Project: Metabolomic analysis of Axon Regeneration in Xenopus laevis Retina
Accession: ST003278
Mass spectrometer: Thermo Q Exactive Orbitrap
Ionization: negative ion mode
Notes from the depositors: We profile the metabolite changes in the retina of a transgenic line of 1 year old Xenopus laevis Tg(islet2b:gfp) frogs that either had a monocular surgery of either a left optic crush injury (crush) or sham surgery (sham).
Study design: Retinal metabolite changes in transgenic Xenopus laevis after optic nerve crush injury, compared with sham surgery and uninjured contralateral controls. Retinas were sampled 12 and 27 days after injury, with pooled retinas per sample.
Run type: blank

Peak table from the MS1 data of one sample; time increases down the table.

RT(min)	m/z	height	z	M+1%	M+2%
12.77	189.931	5.7e3	-	-	-
12.77	159.868	5.5e3	-	-	-
12.77	258.916	4.9e3	-	-	-
12.77	104.953	3.7e3	-	-	-
12.77	217.962	2.7e3	-	-	-
12.77	262.903	2.3e3	-	-	-
12.77	194.924	1.3e3	-	-	-
12.77	210.928	1.3e3	-	-	-
12.77	229.884	1.1e3	-	-	-
12.77	247.890	9.8e2	-	-	-
12.77	215.868	9.6e2	-	-	-
12.77	181.976	9.3e2	-	-	-
12.77	226.801	8.9e2	-	-	-
12.77	209.061	8.7e2	-	-	-
12.77	172.829	8.7e2	-	-	-
12.77	240.855	8.3e2	-	-	-
12.77	178.903	7.9e2	-	-	-
12.77	122.008	6.1e2	-	-	-
12.77	191.946	5.5e2	-	-	-
12.77	206.840	4.7e2	-	-	-
12.80	196.811	3.0e3	-	-	-
12.83	162.964	1.3e3	-	-	-
12.83	789.256	1.3e3	-	-	-
12.83	336.078	7.6e2	-	-	-
12.83	224.077	5.7e2	-	-	-
12.85	415.647	6.4e2	-	-	-
12.88	198.808	4.0e3	-	-	-
12.88	200.805	2.4e3	-	-	-
12.88	87.698	1.1e3	-	-	-
12.91	158.978	3.8e3	-	-	-
12.91	112.982	7.4e2	-	-	-
12.91	87.696	7.1e2	-	-	-
12.94	189.857	3.4e4	-	-	-
12.94	158.846	3.4e4	-	-	-
12.94	166.832	2.2e4	-	-	-
12.94	190.928	1.6e4	-	-	-
12.94	193.815	1.6e4	-	-	-
12.94	136.861	1.5e4	-	-	-
12.94	163.839	1.4e4	-	-	-
12.94	138.859	7.5e3	-	-	-
12.94	159.868	7.0e3	-	-	-
12.94	183.848	5.9e3	-	-	-
12.94	191.854	5.3e3	-	-	-
12.94	185.865	4.0e3	-	-	-
12.94	159.878	3.9e3	-	-	-
12.94	185.845	3.2e3	-	-	-
12.94	128.877	3.2e3	-	-	-
12.94	196.912	2.9e3	-	-	-
12.94	171.870	2.2e3	-	-	-
12.94	180.878	2.2e3	-	-	-
12.94	250.111	2.0e3	-	-	-
12.94	192.928	2.0e3	-	-	-
12.94	422.230	1.7e3	-	-	-
12.94	208.826	1.5e3	-	-	-
12.94	197.802	1.4e3	-	-	-
12.94	126.904	9.9e2	-	-	-
12.94	236.080	8.3e2	-	-	-
12.94	309.958	6.6e2	-	-	-
12.94	160.861	6.1e2	-	-	-
12.94	100.903	5.2e2	-	-	-
12.96	172.993	3.9e3	-	-	-
12.96	87.697	1.1e3	-	-	-
12.96	159.886	1.1e3	-	-	-
12.96	240.981	8.9e2	-	-	-
12.96	231.931	7.3e2	-	-	-
12.99	82.971	1.8e4	-	-	-
12.99	191.880	6.0e2	-	-	-
13.02	231.071	4.1e3	-	-	-
13.02	381.160	4.1e3	-	-	-
13.02	188.897	3.6e3	-	-	-
13.02	209.948	3.0e3	-	-	-
13.02	134.893	2.2e3	-	-	-
13.02	190.894	1.9e3	-	-	-
13.02	142.909	1.7e3	-	-	-
13.02	167.836	1.6e3	-	-	-
13.02	166.915	1.3e3	-	-	-
13.02	182.022	1.3e3	-	-	-
13.02	168.912	1.0e3	-	-	-
13.02	211.978	8.3e2	-	-	-
13.02	158.909	5.6e2	-	-	-
13.04	193.815	1.9e4	-	-	-
13.04	157.871	1.7e4	-	-	-
13.04	221.852	1.6e4	-	-	-
13.04	136.861	1.6e4	-	-	-
13.04	255.822	1.4e4	-	-	-
13.04	257.819	1.4e4	-	-	-
13.04	123.901	1.2e4	-	-	-
13.04	198.808	9.3e3	-	-	-
13.04	135.970	5.7e3	-	-	-
13.04	220.814	5.6e3	-	-	-
13.04	259.816	5.0e3	-	-	-
13.04	159.844	4.8e3	-	-	-
13.04	200.119	4.4e3	-	-	-
13.04	177.844	2.7e3	-	-	-
13.04	150.924	1.7e3	-	-	-
13.04	185.886	1.6e3	-	-	-
13.04	222.955	1.2e3	-	-	-
13.04	118.968	1.2e3	-	-	-
13.04	789.299	1.1e3	-	-	-
13.04	154.897	1.0e3	-	-	-
13.04	143.864	9.8e2	-	-	-
13.04	228.902	9.4e2	-	-	-
13.04	189.016	8.6e2	-	-	-
13.04	172.870	7.0e2	-	-	-
13.04	244.807	6.3e2	-	-	-
13.04	162.783	6.0e2	-	-	-
13.07	119.034	2.9e4	1	5	-
13.07	207.836	2.6e4	-	-	-
13.07	138.859	1.1e4	-	-	-
13.07	223.849	7.9e3	-	-	-
13.07	172.993	3.1e3	-	-	-
13.07	182.988	2.6e3	-	-	-
13.07	96.959	2.3e3	-	-	-
13.07	121.943	2.1e3	-	-	-
13.07	339.200	1.9e3	-	-	-
13.07	193.918	1.8e3	-	-	-
13.07	160.914	1.6e3	-	-	-
13.07	107.022	1.4e3	-	-	-
13.07	162.911	1.1e3	-	-	-
13.10	180.972	3.7e4	-	-	-
13.10	219.855	2.6e4	-	-	-
13.10	129.975	2.2e4	-	-	-
13.10	190.928	1.9e4	-	-	-
13.10	248.960	1.8e4	-	-	-
13.10	146.965	1.6e4	-	-	-
13.10	194.988	1.5e4	-	-	-
13.10	262.976	1.3e4	-	-	-
13.10	186.883	9.7e3	-	-	-
13.10	194.915	9.3e3	-	-	-
13.10	330.963	8.4e3	-	-	-
13.10	119.946	8.3e3	-	-	-
13.10	421.227	8.1e3	-	-	-
13.10	221.800	7.4e3	-	-	-
13.10	170.943	6.3e3	-	-	-
13.10	316.948	6.1e3	-	-	-
13.10	125.899	5.8e3	-	-	-
13.10	223.798	5.1e3	-	-	-
13.10	298.943	4.9e3	-	-	-
13.10	325.184	4.7e3	-	-	-
13.10	238.931	4.7e3	-	-	-
13.10	141.016	4.3e3	-	-	-
13.10	125.898	4.0e3	-	-	-
13.10	197.963	3.7e3	-	-	-
13.10	225.795	3.5e3	-	-	-
13.10	209.004	3.3e3	-	-	-
13.10	169.873	3.2e3	-	-	-
13.10	276.992	3.2e3	-	-	-
13.10	196.946	3.0e3	-	-	-
13.10	208.930	2.8e3	-	-	-
13.10	264.934	2.8e3	-	-	-
13.10	311.169	2.8e3	-	-	-
13.10	116.971	2.7e3	-	-	-
13.10	172.940	2.7e3	-	-	-
13.10	143.990	2.6e3	-	-	-
13.10	398.951	2.5e3	-	-	-
13.10	305.963	2.5e3	-	-	-
13.10	265.951	2.4e3	-	-	-
13.10	179.841	2.4e3	-	-	-
13.10	232.975	2.3e3	-	-	-
13.10	184.959	2.1e3	-	-	-
13.10	137.008	2.1e3	-	-	-
13.10	178.942	2.1e3	-	-	-
13.10	412.967	1.9e3	-	-	-
13.10	187.009	1.9e3	-	-	-
13.10	178.815	1.9e3	-	-	-
13.10	156.995	1.9e3	-	-	-
13.10	118.930	1.9e3	-	-	-
13.10	176.816	1.8e3	-	-	-
13.10	125.872	1.8e3	-	-	-
13.10	203.844	1.7e3	-	-	-
13.10	240.928	1.6e3	-	-	-
13.10	152.883	1.6e3	-	-	-
13.10	278.950	1.5e3	-	-	-
13.10	183.889	1.5e3	-	-	-
13.10	306.919	1.5e3	-	-	-
13.10	217.859	1.5e3	-	-	-
13.10	142.974	1.5e3	-	-	-
13.10	139.006	1.4e3	-	-	-
13.10	320.935	1.3e3	-	-	-
13.10	232.764	1.2e3	-	-	-
13.10	253.827	1.2e3	-	-	-
13.10	144.893	1.2e3	-	-	-
13.10	181.838	1.2e3	-	-	-
13.10	141.867	1.2e3	-	-	-
13.10	297.153	1.0e3	-	-	-
13.10	195.915	1.0e3	-	-	-
13.10	271.935	8.9e2	-	-	-
13.10	222.829	8.8e2	-	-	-
13.10	254.997	8.5e2	-	-	-
13.10	87.698	7.7e2	-	-	-
13.10	166.923	7.7e2	-	-	-
13.10	257.046	7.3e2	-	-	-
13.10	199.006	6.9e2	-	-	-
13.10	192.051	6.9e2	-	-	-
13.10	246.805	6.6e2	-	-	-
13.10	231.881	6.5e2	-	-	-
13.10	187.106	6.2e2	-	-	-
13.10	237.861	5.7e2	-	-	-
13.10	211.905	5.2e2	-	-	-
13.12	87.703	5.0e2	-	-	-
